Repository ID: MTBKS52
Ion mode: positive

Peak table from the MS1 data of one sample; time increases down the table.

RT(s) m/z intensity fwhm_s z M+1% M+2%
978 528.421 2.0e1 5 - - -
978 484.379 1.6e1 4 - - -
978 744.728 1.6e1 5 - - -
978 223.988 1.6e1 3 - - -
978 676.671 4.3e1 10 - - -
978 621.621 4.1e1 5 - - -
978 141.983 2.6e1 4 - - -
978 763.521 1.7e1 5 - - -
978 124.091 1.2e1 6 - - -
978 472.345 9.1e0 4 - - -
979 658.626 4.7e1 6 - - -
979 581.575 4.7e1 16 - - -
979 588.550 4.4e1 7 - - -
979 688.670 3.3e1 2 - - -
979 612.547 2.1e1 4 - - -
979 563.535 4.2e1 10 - - -
979 508.481 3.6e1 7 - - -
979 645.611 2.9e1 3 - - -
979 542.562 2.4e1 4 - - -
979 715.219 1.4e1 6 - - -
980 638.644 5.3e1 8 - - -
980 617.586 3.5e1 4 - - -
980 532.486 3.4e1 4 - - -
980 357.261 3.3e1 12 - - -
980 689.660 2.8e1 5 - - -
980 245.886 1.8e1 4 - - -
980 548.526 4.4e1 3 - - -
980 560.517 3.7e1 17 - - -
980 182.968 3.3e1 6 - - -
980 641.583 2.8e1 3 - - -
980 521.488 2.6e1 5 - - -
980 558.494 2.3e1 7 - - -
980 571.482 1.7e1 5 - - -
980 396.330 1.0e1 6 - - -
981 706.716 3.0e1 7 - - -
981 543.454 1.6e1 9 - - -
981 605.582 5.4e1 28 - - -
981 609.605 3.9e1 9 - - -
981 631.602 2.9e1 4 - - -
981 103.958 2.6e1 10 - - -
981 575.532 2.6e1 7 - - -
981 716.690 2.2e1 5 - - -
981 649.448 1.5e1 3 - - -
981 486.492 9.1e0 3 - - -
982 638.653 5.1e1 11 - - -
982 534.507 3.9e1 14 - - -
982 702.689 2.9e1 5 - - -
982 523.509 2.3e1 4 - - -
982 273.166 1.9e1 10 - - -
982 619.456 1.7e1 6 - - -
982 635.614 3.9e1 2 - - -
982 512.515 3.3e1 9 - - -
982 629.573 2.8e1 2 - - -
982 140.994 2.8e1 9 - - -
982 573.495 2.6e1 4 - - -
983 602.557 5.3e1 9 - - -
983 616.574 5.3e1 7 - - -
983 619.605 4.1e1 10 - - -
983 644.620 4.0e1 4 - - -
983 508.489 3.6e1 4 - - -
983 413.271 2.9e1 4 - - -
983 487.371 2.0e1 4 - - -
983 284.295 1.1e1 5 - - -
983 652.659 5.0e1 4 - - -
983 607.602 4.1e1 6 - - -
983 510.492 2.9e1 4 - - -
983 570.477 2.5e1 5 - - -
983 653.676 2.4e1 5 - - -
983 545.464 2.3e1 6 - - -
983 515.424 1.8e1 3 - - -
983 335.280 1.4e1 4 - - -
983 171.152 1.1e1 8 - - -
983 112.092 1.0e1 5 - - -
984 610.626 5.5e1 6 - - -
984 646.636 5.0e1 6 - - -
984 569.571 2.3e1 6 - - -
984 533.482 2.3e1 7 - - -
984 443.345 2.2e1 4 - - -
984 591.566 4.6e1 4 - - -
984 526.526 4.5e1 9 - - -
984 539.542 3.0e1 5 - - -
984 561.518 2.9e1 6 - - -
984 584.489 1.8e1 3 - - -
985 650.661 5.6e1 7 - - -
985 642.590 4.0e1 6 - - -
985 496.489 3.1e1 4 - - -
985 384.354 1.7e1 5 - - -
985 490.427 1.3e1 4 - - -
985 740.744 9.1e0 6 - - -
985 579.569 4.4e1 3 - - -
985 628.575 4.3e1 3 - - -
985 603.567 3.7e1 10 - - -
985 136.025 2.2e1 7 - - -
985 668.600 1.9e1 4 - - -
985 655.587 1.7e1 4 - - -
986 664.667 5.1e1 4 - - -
986 658.633 4.2e1 4 - - -
986 549.526 3.8e1 6 - - -
986 443.333 2.9e1 8 - - -
986 529.447 1.5e1 4 - - -
986 715.200 1.2e1 6 - - -
986 648.645 5.5e1 15 - - -
986 793.568 2.6e1 4 - - -
986 671.610 2.0e1 4 - - -
987 593.578 4.9e1 7 - - -
987 537.531 2.9e1 5 - - -
987 539.523 2.6e1 3 - - -
987 702.680 2.2e1 4 - - -
987 530.479 1.9e1 6 - - -
987 613.665 9.1e0 4 - - -
987 574.537 5.0e1 8 1 55 -
987 588.544 4.9e1 4 - - -
987 747.554 1.9e1 3 - - -
987 100.013 1.3e1 7 - - -
987 456.454 1.1e1 3 - - -
988 660.634 5.2e1 5 - - -
988 690.691 3.5e1 6 - - -
988 704.705 2.8e1 5 - - -
988 385.294 2.8e1 3 - - -
988 699.635 1.9e1 3 - - -
988 512.429 1.5e1 4 - - -
988 527.430 1.3e1 3 - - -
988 112.514 1.0e1 4 - - -
988 554.563 5.4e1 7 - - -
988 676.670 4.6e1 8 - - -
988 658.621 4.5e1 3 - - -
988 182.193 4.2e1 9 - - -
988 745.625 2.0e1 4 - - -
988 569.471 1.7e1 5 - - -
988 186.977 1.6e1 5 - - -
989 406.337 3.7e1 5 - - -
989 633.610 3.5e1 2 - - -
989 677.662 2.8e1 4 - - -
989 749.548 2.7e1 3 - - -
989 217.108 2.7e1 7 - - -
989 663.643 2.7e1 6 - - -
989 693.660 2.6e1 4 - - -
989 170.100 2.0e1 3 - - -
989 518.471 1.9e1 3 - - -
989 715.685 1.8e1 7 - - -
989 478.430 1.2e1 4 - - -
989 619.597 4.5e1 9 - - -
989 313.241 3.1e1 13 - - -
989 339.350 2.1e1 7 - - -
989 136.021 1.9e1 7 - - -
989 394.348 1.8e1 6 - - -
989 186.983 1.6e1 5 - - -
989 495.464 1.5e1 8 - - -
990 623.628 4.7e1 7 - - -
990 600.551 4.2e1 6 - - -
990 539.535 3.7e1 7 - - -
990 614.562 3.5e1 5 - - -
990 656.618 3.1e1 5 - - -
990 556.577 3.0e1 9 - - -
990 671.633 1.7e1 5 - - -
990 629.592 2.8e1 3 - - -
990 521.492 2.2e1 7 - - -
990 407.343 1.7e1 4 - - -
990 721.716 1.7e1 3 - - -
990 391.283 1.6e1 3 - - -
990 751.518 1.2e1 4 - - -
991 562.540 4.3e1 10 - - -
991 727.632 1.4e1 2 - - -
991 745.713 1.1e1 7 - - -
991 650.660 5.1e1 5 - - -
991 567.555 4.3e1 9 - - -
991 603.558 4.2e1 6 - - -
991 635.625 4.2e1 12 - - -
991 686.638 3.2e1 8 - - -
991 413.284 3.2e1 5 - - -
991 601.549 3.1e1 3 - - -
991 313.237 2.8e1 14 - - -
991 537.519 2.6e1 3 - - -
991 706.714 2.5e1 5 - - -
991 102.091 2.1e1 6 - - -
992 624.636 5.2e1 11 - - -
992 553.554 4.2e1 19 - - -
992 679.688 3.6e1 5 - - -
992 665.663 3.1e1 10 - - -
992 555.579 3.0e1 6 - - -
992 103.958 2.8e1 31 - - -
992 546.505 2.8e1 7 - - -
992 577.392 1.6e1 6 - - -
992 541.572 1.6e1 4 - - -
992 513.513 1.6e1 5 - - -
992 129.988 1.5e1 4 - - -
992 424.374 1.5e1 4 - - -
992 215.123 8.1e0 5 - - -
992 638.664 5.0e1 12 - - -
992 633.618 3.4e1 6 - - -
992 716.674 2.9e1 4 - - -
992 641.582 2.6e1 6 - - -
992 663.467 2.4e1 5 - - -
992 507.466 1.6e1 4 - - -
993 621.610 5.1e1 17 - - -
993 611.187 4.9e1 5 - - -
993 577.538 4.5e1 6 - - -
993 612.195 4.1e1 6 3 82 -
993 563.533 3.6e1 6 - - -
993 718.734 2.5e1 5 - - -
